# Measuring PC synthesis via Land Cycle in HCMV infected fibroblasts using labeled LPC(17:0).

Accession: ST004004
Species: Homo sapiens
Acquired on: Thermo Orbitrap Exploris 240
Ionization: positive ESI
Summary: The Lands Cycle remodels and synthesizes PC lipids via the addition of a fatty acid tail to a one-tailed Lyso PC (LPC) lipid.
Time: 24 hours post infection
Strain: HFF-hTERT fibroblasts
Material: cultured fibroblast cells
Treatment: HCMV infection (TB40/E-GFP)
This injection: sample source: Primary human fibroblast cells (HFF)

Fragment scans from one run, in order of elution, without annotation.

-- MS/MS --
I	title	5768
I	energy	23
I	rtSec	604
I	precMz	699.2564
#Product m/z	Relative
102.1276	94.8
397.3316	46.9
425.3620	37.6
453.3937	30.4
481.4234	30.6
509.4569	100.0
510.4582	36.1
537.4873	59.6
579.5351	58.2
601.5161	72.5

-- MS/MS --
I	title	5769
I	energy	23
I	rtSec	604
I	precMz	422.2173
#Product m/z	Relative
54.0027	50.9
80.8945	58.4
202.0889	100.0
203.1650	50.3
236.7736	60.9
285.0923	53.9
326.0678	54.3
394.8677	54.8

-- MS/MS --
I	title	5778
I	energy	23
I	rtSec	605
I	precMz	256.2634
#Product m/z	Relative
256.1858	0.7
256.2633	100.0

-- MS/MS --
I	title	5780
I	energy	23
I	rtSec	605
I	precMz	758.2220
#Product m/z	Relative
184.0731	28.1
221.0847	19.5
239.0947	19.3
281.0509	39.7
299.0616	100.0
355.0697	48.7
359.0280	42.7
415.0375	50.0
429.0890	71.2
503.1070	64.6

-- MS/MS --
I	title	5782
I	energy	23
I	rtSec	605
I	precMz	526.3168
#Product m/z	Relative
133.0854	70.5
148.0594	65.3
231.0551	63.6
285.8391	66.6
327.2004	89.6
352.3283	67.9
441.2247	100.0
482.4164	68.2

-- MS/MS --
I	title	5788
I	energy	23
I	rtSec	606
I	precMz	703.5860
#Product m/z	Relative
184.0734	7.3
218.0175	1.9
255.2107	2.2
703.5840	100.0

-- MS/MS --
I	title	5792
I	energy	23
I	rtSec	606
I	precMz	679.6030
#Product m/z	Relative
179.0508	1.8
194.2485	1.8
241.8354	1.8
262.2757	1.9
331.7823	1.8
338.6524	1.9
523.8049	2.1
537.4891	2.4
571.7314	1.8
679.6017	100.0

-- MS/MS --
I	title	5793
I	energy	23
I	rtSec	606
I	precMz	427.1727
#Product m/z	Relative
138.8830	2.9
224.0382	2.4
316.6953	2.8
427.1727	100.0

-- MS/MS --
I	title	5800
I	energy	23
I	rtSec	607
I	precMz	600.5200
#Product m/z	Relative
153.9665	85.8
180.8148	77.0
204.1395	100.0
214.9904	79.8
265.1786	82.4
285.0250	81.0

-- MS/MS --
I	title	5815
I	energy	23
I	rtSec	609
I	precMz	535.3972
#Product m/z	Relative
131.9989	1.6
202.0655	2.8
210.7925	1.8
219.9946	1.4
261.8842	1.8
281.0518	2.1
299.0622	5.0
415.0382	1.9
535.3963	100.0

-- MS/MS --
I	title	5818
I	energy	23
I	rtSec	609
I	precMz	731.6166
#Product m/z	Relative
124.0812	0.9
184.0734	2.8
194.1138	0.9
233.7955	0.7
308.1531	1.0
318.1888	0.8
731.6155	100.0

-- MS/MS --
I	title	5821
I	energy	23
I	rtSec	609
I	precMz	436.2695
#Product m/z	Relative
104.0175	92.7
105.1304	82.6
107.0959	81.3
165.9395	87.6
225.9317	100.0
341.3264	91.1

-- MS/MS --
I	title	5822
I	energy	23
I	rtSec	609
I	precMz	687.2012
#Product m/z	Relative
319.2241	19.2
338.3422	65.2
350.3420	31.8
356.0700	36.9
357.0687	25.5
361.0270	18.2
429.0886	17.0
430.0894	69.0
431.0848	67.4
432.0857	100.0

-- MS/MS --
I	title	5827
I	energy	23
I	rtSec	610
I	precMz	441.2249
#Product m/z	Relative
81.9939	0.7
430.1514	0.8
441.2245	100.0

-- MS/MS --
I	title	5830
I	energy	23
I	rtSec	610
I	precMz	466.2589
#Product m/z	Relative
59.9853	94.0
115.8751	100.0
143.9933	98.0
195.1809	99.2

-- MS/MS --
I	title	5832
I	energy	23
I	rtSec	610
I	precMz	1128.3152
#Product m/z	Relative
221.0843	40.5
225.0430	22.7
239.0950	38.4
299.0615	42.7
300.0626	17.6
355.0699	100.0
356.0709	41.9
359.0285	31.5
429.0885	54.4
430.0889	37.6

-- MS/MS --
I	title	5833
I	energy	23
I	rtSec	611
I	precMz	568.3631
#Product m/z	Relative
220.0596	81.5
385.2718	65.4
446.0298	58.7
483.2723	100.0
515.1990	66.8
557.8799	61.2

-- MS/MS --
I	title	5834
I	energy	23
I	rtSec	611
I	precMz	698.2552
#Product m/z	Relative
102.1278	65.8
239.0950	25.8
295.1033	28.8
299.0615	23.9
369.1216	44.8
397.3314	53.8
425.3612	28.9
481.4249	33.1
509.4556	98.5
537.4870	100.0

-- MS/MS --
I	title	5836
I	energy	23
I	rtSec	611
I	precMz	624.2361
#Product m/z	Relative
81.4838	55.0
84.4882	62.7
121.3432	61.3
133.5901	60.5
269.4452	56.5
276.4495	65.8
277.0133	65.7
295.1029	100.0
504.7234	60.4

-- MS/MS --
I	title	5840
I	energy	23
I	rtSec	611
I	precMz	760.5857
#Product m/z	Relative
184.0732	100.0
281.0500	10.8
299.0615	24.8
300.0621	10.0
301.0602	11.2
355.0703	9.6
357.0685	9.9
431.0863	11.2
505.1062	15.9
760.5806	15.8

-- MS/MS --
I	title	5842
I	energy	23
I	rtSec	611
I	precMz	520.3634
#Product m/z	Relative
56.9632	98.2
83.9785	86.3
182.8077	97.6
233.0487	85.4
247.2867	94.2
326.9581	89.6
366.7751	84.9
408.1764	90.7
456.1045	100.0
512.1371	88.4

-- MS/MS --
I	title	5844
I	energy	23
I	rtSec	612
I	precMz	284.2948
#Product m/z	Relative
284.2946	100.0

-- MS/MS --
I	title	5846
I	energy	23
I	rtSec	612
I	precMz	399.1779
#Product m/z	Relative
116.1069	1.3
134.1176	1.5
380.3541	0.7
399.1778	100.0

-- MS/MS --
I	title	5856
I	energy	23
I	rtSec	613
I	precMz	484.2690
#Product m/z	Relative
52.0528	8.2
59.0602	8.2
89.0598	13.3
115.9851	9.9
130.9752	8.3
133.0860	8.6
177.1120	9.4
399.1778	9.9
467.3584	19.8
484.2749	100.0

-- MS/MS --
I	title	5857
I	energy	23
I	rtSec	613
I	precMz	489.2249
#Product m/z	Relative
141.1216	1.4
145.0226	1.2
328.9861	1.3
377.1870	3.5
433.2498	4.6
489.2252	100.0

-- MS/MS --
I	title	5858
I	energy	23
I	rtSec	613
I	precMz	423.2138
#Product m/z	Relative
55.9661	1.5
58.0837	1.5
76.8760	1.7
89.0597	3.4
133.0860	2.3
172.8856	1.7
187.1142	1.8
281.3406	1.5
395.0471	1.6
423.2140	100.0

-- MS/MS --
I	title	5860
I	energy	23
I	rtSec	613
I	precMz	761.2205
#Product m/z	Relative
184.0733	100.0
185.0771	7.4
239.0948	3.1
281.0513	3.6
299.0628	5.1
300.0620	4.0
355.0688	3.2
361.0245	3.4
431.0890	3.4
504.1080	5.7

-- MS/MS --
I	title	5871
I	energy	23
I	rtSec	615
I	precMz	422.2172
#Product m/z	Relative
69.9899	92.0
79.4750	79.3
97.6928	84.1
392.5158	100.0

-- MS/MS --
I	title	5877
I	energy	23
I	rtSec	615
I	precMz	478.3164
#Product m/z	Relative
147.0717	97.6
179.9967	100.0
361.1631	98.2
398.6537	91.0
411.0431	100.0

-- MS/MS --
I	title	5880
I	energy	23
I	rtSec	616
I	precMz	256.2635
#Product m/z	Relative
256.1859	0.8
256.2632	100.0

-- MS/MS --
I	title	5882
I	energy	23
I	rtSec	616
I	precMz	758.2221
#Product m/z	Relative
184.0734	37.5
221.0847	16.1
239.0952	14.9
281.0513	37.4
299.0618	100.0
355.0700	46.7
359.0289	40.4
415.0367	36.2
429.0888	69.2
503.1074	58.5

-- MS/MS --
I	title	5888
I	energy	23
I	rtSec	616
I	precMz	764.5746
#Product m/z	Relative
85.1012	5.0
102.1277	100.0
107.9669	4.4
184.0738	7.4
220.0930	4.4
387.2915	4.1
607.3898	11.8
650.9709	4.0
663.4544	17.0

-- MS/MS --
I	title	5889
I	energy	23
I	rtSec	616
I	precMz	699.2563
#Product m/z	Relative
102.1276	100.0
397.3313	45.1
425.3640	18.2
453.3941	19.4
481.4243	36.9
509.4557	68.8
510.4594	22.1
537.4860	60.0
579.5348	52.1
601.5158	81.7

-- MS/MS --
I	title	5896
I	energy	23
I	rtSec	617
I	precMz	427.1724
#Product m/z	Relative
69.9381	2.9
152.9268	2.6
184.1643	3.3
243.9522	3.3
317.9355	3.1
345.4253	3.3
427.1723	100.0

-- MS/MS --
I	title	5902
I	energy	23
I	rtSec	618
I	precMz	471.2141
#Product m/z	Relative
84.0437	4.0
254.0210	4.5
471.2142	100.0

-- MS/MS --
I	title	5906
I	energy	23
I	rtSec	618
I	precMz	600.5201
#Product m/z	Relative
88.1129	88.4
117.9459	77.3
133.0855	85.6
152.8162	95.1
213.9154	75.5
369.9061	80.4
415.2550	100.0
559.4586	88.4

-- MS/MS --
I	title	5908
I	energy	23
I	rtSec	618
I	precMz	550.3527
#Product m/z	Relative
65.9662	93.2
224.1966	98.1
244.7401	92.7
340.1246	92.3
352.3262	100.0
382.1131	88.3
397.6982	88.6
469.3089	93.4

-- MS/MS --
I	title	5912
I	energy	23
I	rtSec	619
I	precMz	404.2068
#Product m/z	Relative
51.8388	78.6
56.3329	74.3
57.1613	77.4
60.3658	81.2
64.9377	78.0
77.4968	74.5
83.3089	100.0
106.5509	77.5
114.7420	86.0
235.0111	75.6

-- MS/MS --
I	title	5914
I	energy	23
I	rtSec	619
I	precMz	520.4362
#Product m/z	Relative
131.9823	89.0
224.9666	92.0
303.8239	80.5
361.0427	100.0
418.4469	97.1
512.4363	91.4

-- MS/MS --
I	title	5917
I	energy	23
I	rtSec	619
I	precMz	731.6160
#Product m/z	Relative
93.9414	0.5
110.8948	0.5
184.0735	1.8
241.0293	0.6
270.7368	0.5
290.0270	0.6
467.2972	0.6
484.0233	0.6
731.6157	100.0

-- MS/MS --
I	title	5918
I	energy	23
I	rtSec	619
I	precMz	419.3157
#Product m/z	Relative
58.0740	83.1
84.0932	88.7
97.9428	100.0
229.0802	99.6
327.9916	86.7

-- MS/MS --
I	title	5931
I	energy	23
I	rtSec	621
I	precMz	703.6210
#Product m/z	Relative
86.8981	1.7
136.8651	1.7
152.0010	2.0
184.0736	7.7
208.7968	1.8
339.2890	2.4
340.2923	2.0
703.6293	100.0

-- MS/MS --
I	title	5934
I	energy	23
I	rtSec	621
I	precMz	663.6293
#Product m/z	Relative
85.1011	2.3
267.2683	2.2
381.3548	3.6
495.2654	10.6
551.3275	44.5
552.3303	6.6
607.3904	44.3
607.4523	2.6
608.3940	8.8
663.6277	100.0

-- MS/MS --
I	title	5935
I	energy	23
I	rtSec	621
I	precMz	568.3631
#Product m/z	Relative
200.0623	62.8
255.2889	44.0
438.1237	45.9
469.2428	46.4
483.2703	100.0

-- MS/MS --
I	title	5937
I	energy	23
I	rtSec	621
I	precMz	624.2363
#Product m/z	Relative
71.9534	73.8
112.0761	74.5
182.2171	76.2
201.1368	71.3
220.1179	82.7
239.0949	82.1
295.1028	100.0
361.0280	89.0
368.9305	72.2
505.8492	77.0

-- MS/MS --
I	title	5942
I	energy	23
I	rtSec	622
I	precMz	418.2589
#Product m/z	Relative
96.9658	85.2
97.0841	85.0
128.8255	100.0

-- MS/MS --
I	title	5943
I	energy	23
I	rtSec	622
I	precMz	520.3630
#Product m/z	Relative
111.1286	81.0
210.7730	100.0
246.2430	87.9
254.7820	88.5

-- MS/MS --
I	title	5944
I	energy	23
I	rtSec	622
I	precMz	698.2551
#Product m/z	Relative
102.1276	90.5
221.0842	33.7
239.0944	26.0
295.1028	48.1
369.1233	44.6
397.3326	42.1
425.3631	31.4
481.4242	27.4
509.4565	100.0
537.4876	58.1

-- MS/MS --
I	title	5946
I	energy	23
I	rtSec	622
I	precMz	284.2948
#Product m/z	Relative
284.2947	100.0

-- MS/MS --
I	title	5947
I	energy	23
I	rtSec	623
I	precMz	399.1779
#Product m/z	Relative
116.1069	0.9
134.1175	1.4
202.0657	0.7
380.3521	0.9
381.3553	1.1
399.1778	100.0

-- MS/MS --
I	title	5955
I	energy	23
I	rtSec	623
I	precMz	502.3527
#Product m/z	Relative
59.0119	33.7
60.9772	34.5
115.8877	34.7
149.0449	45.2
281.0533	35.0
299.0617	100.0
415.0360	37.9

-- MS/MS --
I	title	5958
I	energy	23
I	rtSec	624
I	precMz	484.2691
#Product m/z	Relative
64.0239	7.9
107.9668	7.5
203.1070	7.5
209.1166	10.7
259.2928	7.8
399.1785	15.1
405.6892	7.4
414.3606	7.8
473.4375	7.1
484.2745	100.0

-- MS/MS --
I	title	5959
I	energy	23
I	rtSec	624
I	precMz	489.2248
#Product m/z	Relative
94.9436	1.2
105.0449	1.2
130.9701	1.7
377.1888	1.8
387.2618	1.5
415.7709	1.5
418.9984	1.8
433.2480	2.7
489.2255	100.0

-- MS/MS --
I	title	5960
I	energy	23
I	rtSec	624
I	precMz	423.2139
#Product m/z	Relative
65.9448	1.5
72.0466	1.4
89.0597	2.8
91.8842	1.5
118.1558	1.5
133.0853	2.0
253.9867	1.6
261.1717	1.5
270.2953	1.8
423.2141	100.0

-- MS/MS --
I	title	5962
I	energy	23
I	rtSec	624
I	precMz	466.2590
#Product m/z	Relative
72.9336	83.4
74.9094	87.4
118.0693	97.4
184.8357	100.0
258.0021	96.4
291.8776	98.6
316.7188	88.6
329.7138	95.8
337.0854	97.5
390.9019	90.2

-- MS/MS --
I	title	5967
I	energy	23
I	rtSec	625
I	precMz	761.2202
#Product m/z	Relative
184.0733	100.0
239.0952	3.4
299.0627	5.7
301.0607	3.5
356.0701	4.2
361.0264	3.2
418.0339	4.9
431.0887	4.4
505.1054	4.6
506.1076	5.4

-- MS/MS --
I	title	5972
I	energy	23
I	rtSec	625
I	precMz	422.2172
#Product m/z	Relative
58.5234	74.9
64.5689	73.4
71.2110	86.3
89.9602	81.4
101.3336	80.4
128.5033	96.5
222.5199	75.0
248.4988	100.0
249.5731	78.2
250.5630	90.6

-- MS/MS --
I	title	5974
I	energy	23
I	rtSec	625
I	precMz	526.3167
#Product m/z	Relative
69.9009	51.6
133.0861	71.1
229.1942	50.6
327.2012	100.0
441.2234	72.4

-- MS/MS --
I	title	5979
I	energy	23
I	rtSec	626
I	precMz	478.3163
#Product m/z	Relative
99.9452	92.5
100.1245	89.6
191.9337	95.5
194.8986	100.0
199.1857	92.2
200.0628	82.1
312.6852	92.6

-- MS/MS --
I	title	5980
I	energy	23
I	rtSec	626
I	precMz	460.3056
#Product m/z	Relative
97.0531	95.8
109.0947	88.3
124.1394	99.0
145.0782	82.3
304.1385	89.3
350.1210	100.0
376.1732	96.1

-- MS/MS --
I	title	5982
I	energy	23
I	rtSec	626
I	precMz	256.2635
#Product m/z	Relative
256.2632	100.0

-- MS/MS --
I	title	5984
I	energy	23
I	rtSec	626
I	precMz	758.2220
#Product m/z	Relative
184.0731	34.3
225.0433	16.7
239.0944	22.6
281.0503	33.9
299.0619	100.0
355.0694	41.1
359.0282	36.1
415.0365	52.3
429.0884	75.9
503.1068	61.9

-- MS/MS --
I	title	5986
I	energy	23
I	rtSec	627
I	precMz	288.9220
#Product m/z	Relative
60.9225	37.9
69.0262	30.9
90.9767	100.0
102.9410	34.0
201.0400	38.7
203.9932	34.8
220.9341	81.8
258.1009	32.9

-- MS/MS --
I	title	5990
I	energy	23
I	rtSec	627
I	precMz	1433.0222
#Product m/z	Relative
385.1524	30.6
554.0692	25.1
561.4869	52.4
575.5033	90.8
589.5177	100.0
603.5336	55.9
619.6522	27.0
644.1028	28.5
1059.1045	30.0
1427.6019	29.9

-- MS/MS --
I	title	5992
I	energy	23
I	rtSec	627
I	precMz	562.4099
#Product m/z	Relative
124.0020	77.9
170.0927	68.8
237.2194	64.5
237.8392	76.0
544.7250	100.0

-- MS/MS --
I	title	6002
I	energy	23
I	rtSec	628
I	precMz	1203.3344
#Product m/z	Relative
221.0844	54.5
225.0435	33.4
239.0947	46.9
299.0616	69.5
355.0703	100.0
356.0698	35.9
359.0291	45.2
429.0887	70.7
430.0903	36.0
431.0864	33.7

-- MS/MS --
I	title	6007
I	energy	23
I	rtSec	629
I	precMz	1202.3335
#Product m/z	Relative
221.0842	37.0
225.0426	21.6
239.0947	38.2
281.0511	30.0
295.1027	18.3
299.0617	62.4
355.0700	100.0
359.0285	37.3
415.0363	22.5
429.0884	79.3

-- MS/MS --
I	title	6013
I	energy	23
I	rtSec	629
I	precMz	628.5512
#Product m/z	Relative
103.0866	87.6
105.1189	89.1
143.0027	84.7
146.9192	84.0
159.0177	98.0
318.6589	91.2
389.2657	96.7
400.0966	86.5
495.4145	94.0
609.0105	100.0

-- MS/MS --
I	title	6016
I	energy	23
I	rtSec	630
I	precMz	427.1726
#Product m/z	Relative
50.9606	2.8
106.8823	2.6
330.1747	2.7
427.1724	100.0

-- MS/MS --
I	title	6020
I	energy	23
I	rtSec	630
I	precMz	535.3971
#Product m/z	Relative
172.0083	1.6
236.8055	1.4
281.0517	2.2
299.0622	4.3
312.8350	1.6
363.1661	1.6
461.9231	2.1
493.2603	1.8
503.1055	2.8
535.3964	100.0

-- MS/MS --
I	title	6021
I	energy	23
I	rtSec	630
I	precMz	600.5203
#Product m/z	Relative
97.8857	96.5
256.4244	91.2
379.0631	100.0

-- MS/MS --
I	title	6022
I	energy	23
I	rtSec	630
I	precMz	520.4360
#Product m/z	Relative
56.8539	82.8
57.6814	78.1
59.6810	87.3
64.0361	88.0
81.7230	87.7
88.3496	75.6
89.8584	76.1
119.3535	88.0
130.9321	85.3
285.8457	100.0

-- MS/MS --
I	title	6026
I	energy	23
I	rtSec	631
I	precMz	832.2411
#Product m/z	Relative
184.0737	15.5
202.0657	9.9
221.0846	12.1
239.0955	13.9
281.0521	13.3
299.0628	26.3
355.0703	100.0
415.0379	13.0
429.0888	15.5
503.1071	8.2

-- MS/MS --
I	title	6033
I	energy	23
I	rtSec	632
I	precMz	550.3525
#Product m/z	Relative
144.9148	88.2
179.2287	83.9
180.0888	78.2
475.2253	100.0

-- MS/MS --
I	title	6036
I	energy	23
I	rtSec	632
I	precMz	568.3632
#Product m/z	Relative
98.9342	81.8
101.1012	81.5
331.2791	87.1
455.7892	79.9
483.0365	100.0
559.0656	87.6

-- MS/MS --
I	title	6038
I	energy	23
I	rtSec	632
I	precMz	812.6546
#Product m/z	Relative
102.1279	35.2
150.0944	8.0
184.0737	36.6
207.9982	100.0
269.8007	8.8
605.5496	14.0
627.5357	20.5
725.5099	13.8

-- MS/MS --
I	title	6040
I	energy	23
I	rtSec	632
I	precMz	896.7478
#Product m/z	Relative
102.1276	100.0
108.8795	8.2
152.8428	6.2
243.1648	7.6
268.8998	7.4
407.7389	7.9
453.3640	6.4
599.5031	17.0
671.2828	8.8
896.7409	30.0

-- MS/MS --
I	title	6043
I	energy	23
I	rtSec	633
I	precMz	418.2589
#Product m/z	Relative
63.0473	87.3
212.1883	100.0
304.2089	88.6
350.7153	87.9

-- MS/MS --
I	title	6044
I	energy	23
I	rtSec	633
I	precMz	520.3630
#Product m/z	Relative
126.9708	93.4
144.0845	74.0
288.1880	89.0
324.3447	100.0
336.3907	89.4

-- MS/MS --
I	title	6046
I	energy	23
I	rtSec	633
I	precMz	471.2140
#Product m/z	Relative
62.0787	3.9
82.9390	3.6
270.1523	3.9
471.2142	100.0

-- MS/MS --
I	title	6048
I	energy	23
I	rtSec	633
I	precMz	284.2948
#Product m/z	Relative
284.2945	100.0

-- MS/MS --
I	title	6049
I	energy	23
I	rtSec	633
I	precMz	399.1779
#Product m/z	Relative
116.1070	0.9
134.1177	1.4
202.0890	0.8
380.3523	1.5
381.3568	1.1
399.1778	100.0

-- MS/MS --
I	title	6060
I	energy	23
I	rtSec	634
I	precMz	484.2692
#Product m/z	Relative
89.0598	12.2
107.9666	7.8
133.0860	18.2
164.0148	7.7
168.0016	7.2
399.1773	14.7
467.3581	18.7
484.2740	100.0

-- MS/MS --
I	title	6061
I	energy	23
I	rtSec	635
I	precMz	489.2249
#Product m/z	Relative
119.9269	1.3
131.9962	1.4
139.0207	1.6
148.1664	1.6
209.0620	1.3
377.1879	2.3
433.2491	2.2
489.2254	100.0

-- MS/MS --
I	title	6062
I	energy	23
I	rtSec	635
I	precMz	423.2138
#Product m/z	Relative
69.2558	1.7
78.3472	1.5
84.1247	1.5
89.7674	1.7
133.0859	2.8
151.7968	1.6
247.1329	1.6
252.6159	1.6
304.5439	1.7
423.2140	100.0

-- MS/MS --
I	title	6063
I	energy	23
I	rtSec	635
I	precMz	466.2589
#Product m/z	Relative
55.1147	83.9
59.7570	90.7
61.7023	81.8
87.1917	92.1
95.4095	77.3
135.9830	100.0
181.5893	75.0
192.2445	80.9
257.6830	78.1

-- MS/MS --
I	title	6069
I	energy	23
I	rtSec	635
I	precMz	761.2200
#Product m/z	Relative
184.0734	100.0
299.0624	14.0
300.0626	7.0
301.0584	6.2
357.0674	4.4
359.0283	6.3
430.0908	4.8
431.0873	4.8
504.1084	4.4
506.1064	8.8

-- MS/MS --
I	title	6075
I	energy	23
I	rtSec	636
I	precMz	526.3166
#Product m/z	Relative
60.0019	33.1
89.0599	43.7
133.0859	52.2
216.0022	36.8
221.9092	30.5
327.2018	79.1
330.2449	36.1
441.2250	100.0
513.9859	35.3

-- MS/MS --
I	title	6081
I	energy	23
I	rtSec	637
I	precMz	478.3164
#Product m/z	Relative
70.0297	100.0
76.8776	88.9
124.9512	96.5
328.2164	97.4
436.1519	99.0

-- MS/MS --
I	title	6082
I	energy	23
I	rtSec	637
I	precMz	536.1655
#Product m/z	Relative
87.0140	20.6
130.9472	18.8
155.9644	18.5
250.9797	20.3
281.0511	24.2
295.7689	19.7
299.0614	100.0
403.9525	16.9
415.0371	29.4
490.9664	18.3

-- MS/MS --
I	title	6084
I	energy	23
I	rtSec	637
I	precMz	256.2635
#Product m/z	Relative
256.1862	0.7
256.2632	100.0

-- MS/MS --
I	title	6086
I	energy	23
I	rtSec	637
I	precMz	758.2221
#Product m/z	Relative
184.0736	27.3
221.0844	19.3
239.0952	18.9
281.0511	34.4
299.0615	100.0
355.0697	37.7
359.0282	27.0
415.0363	37.2
429.0886	53.8
503.1073	62.8

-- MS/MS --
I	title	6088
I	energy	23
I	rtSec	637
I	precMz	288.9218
#Product m/z	Relative
90.9766	78.2
200.9390	29.5
220.9346	100.0

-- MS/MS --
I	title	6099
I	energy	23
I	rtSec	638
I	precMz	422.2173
#Product m/z	Relative
67.3005	87.0
69.3864	88.5
72.6930	76.9
88.3546	100.0
88.9782	81.0
114.5640	83.7
269.3351	76.9
394.2421	86.8

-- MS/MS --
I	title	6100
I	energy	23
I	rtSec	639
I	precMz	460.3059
#Product m/z	Relative
65.0561	76.4
107.8550	68.4
116.9340	100.0
419.3273	80.4

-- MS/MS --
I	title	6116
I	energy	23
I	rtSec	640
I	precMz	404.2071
#Product m/z	Relative
58.9741	81.1
70.8956	91.2
95.0754	79.9
143.9870	94.1
219.7631	87.3
223.9746	100.0

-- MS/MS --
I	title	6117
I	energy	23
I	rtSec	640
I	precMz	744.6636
#Product m/z	Relative
184.0737	100.0
330.9384	27.5
356.2781	26.1
664.1972	30.8

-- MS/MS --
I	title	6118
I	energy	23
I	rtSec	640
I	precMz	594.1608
#Product m/z	Relative
91.9665	76.3
106.8573	63.6
111.9417	69.1
327.3376	100.0
532.0363	76.4
539.4957	75.1

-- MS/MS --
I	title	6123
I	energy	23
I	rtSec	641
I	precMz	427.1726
#Product m/z	Relative
81.1028	2.8
144.1569	2.8
155.1430	2.5
223.8476	3.0
270.8868	2.6
427.1725	100.0

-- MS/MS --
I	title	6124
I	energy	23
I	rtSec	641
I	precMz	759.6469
#Product m/z	Relative
184.0731	14.8
281.0512	12.7
299.0616	27.5
300.0624	15.6
355.0702	10.4
356.0704	11.1
429.0892	10.8
430.0897	15.7
503.1056	12.1
759.6467	100.0
